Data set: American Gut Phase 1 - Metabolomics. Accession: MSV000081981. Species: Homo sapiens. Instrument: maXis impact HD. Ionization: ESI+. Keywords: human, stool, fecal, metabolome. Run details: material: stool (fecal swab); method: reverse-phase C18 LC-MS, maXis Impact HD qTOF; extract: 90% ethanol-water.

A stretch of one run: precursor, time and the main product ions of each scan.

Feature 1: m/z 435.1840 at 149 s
small (up to 10%): 361.1483 417.1714 277.1736 433.1951 186.0869 227.0631 363.0184 177.1176 271.8115 344.2998 168.0823 207.0831 244.1040 382.0644 256.1676 313.1807 346.1307 165.0711 383.2381 317.0118 413.8451 317.7960 223.0357 381.1930 243.0898 253.1138 321.1181 227.1214 242.1073 377.3004 301.1148 138.0905 152.0659 354.1076 384.1368 | large (over 30%): 435.1828

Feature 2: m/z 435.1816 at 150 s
small (up to 10%): 433.1870 89.0584 86.0891 361.1443 348.1522 349.1446 318.1143 250.1107 416.2592 127.0407 287.1036 159.9844 244.1284 405.1781 424.1499 338.0988 405.4799 412.0949 123.0544 152.0791 218.1268 230.9972 165.1027 204.0664 306.1578 417.2223 178.0616 157.0865 166.0700 194.0457 277.1013 390.1691 391.1676 429.9713 196.1249 | large (over 30%): 435.1817

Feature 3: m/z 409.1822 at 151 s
large (over 30%): 407.1903 409.1850

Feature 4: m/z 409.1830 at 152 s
small (up to 10%): 349.1845 | large (over 30%): 407.1887 409.1844

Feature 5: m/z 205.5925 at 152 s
small (up to 10%): 173.0112 181.0358 126.0473 174.0780 161.0115 113.0374 138.0441 203.9009 104.0312 178.9980 110.9000 108.0904 181.0595 91.0539 | medium (10 to 30%): 184.0848 148.0557 189.0454 145.0182 | large (over 30%): 161.0657 183.0775 163.0264 139.0538

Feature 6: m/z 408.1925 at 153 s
small (up to 10%): 350.1871 | large (over 30%): 408.1927 349.1838

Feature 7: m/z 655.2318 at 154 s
small (up to 10%): 89.0583 103.0373 191.0910 87.0440 | medium (10 to 30%): 271.0304 386.2103 156.0113 133.0854 | large (over 30%): 385.2075

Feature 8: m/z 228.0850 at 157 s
small (up to 10%): 154.0651 200.0886 182.0806 | medium (10 to 30%): 228.0833 209.0698 | large (over 30%): 199.0867 181.0753

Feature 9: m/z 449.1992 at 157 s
small (up to 10%): 133.0894 87.0444 367.2092 271.0355 447.1732 443.1925 133.0612 263.1027 307.1005 197.0930 208.0991 148.0393 190.0779 255.1314 272.0820 395.2312 155.0617 242.1326 316.1233 402.2139 191.0578 349.1311 221.1382 240.1250 124.0715 131.0713 275.1426 284.1733 415.1928 435.2308 174.0557 177.1143 213.0809 279.0696 279.1333 | large (over 30%): 449.1971

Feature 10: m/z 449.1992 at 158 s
small (up to 10%): 279.1463 308.0548 286.0520 192.0952 223.1019 435.2164 230.1107 147.0689 306.0886 313.0735 412.2254 412.2639 191.0628 208.0876 358.0531 373.9501 173.0526 280.1514 349.1846 157.0990 122.0733 370.0877 394.0884 185.0719 187.0957 429.2392 430.2007 446.2462 103.0380 | medium (10 to 30%): 395.2278 133.0843 447.2697 191.0914 321.1094 221.1418 | large (over 30%): 449.1959

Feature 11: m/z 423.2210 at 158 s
medium (10 to 30%): 423.2179 363.1605 | large (over 30%): 421.1700

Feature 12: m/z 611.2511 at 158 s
small (up to 10%): 281.0126 593.2397 197.1035 267.0635 562.9369 191.0604 207.1230 348.9620 113.0597 227.0977 593.3519 389.1740 564.2014 387.1903 529.5909 145.9353 355.0651 576.2670 378.1749 567.2139 287.0225 339.1641 386.0933 456.0489 608.3196 216.9728 403.1680 301.1205 320.9979 343.1246 406.1524 181.0224 598.5482 308.0475 | medium (10 to 30%): 417.1695 | large (over 30%): 611.2546
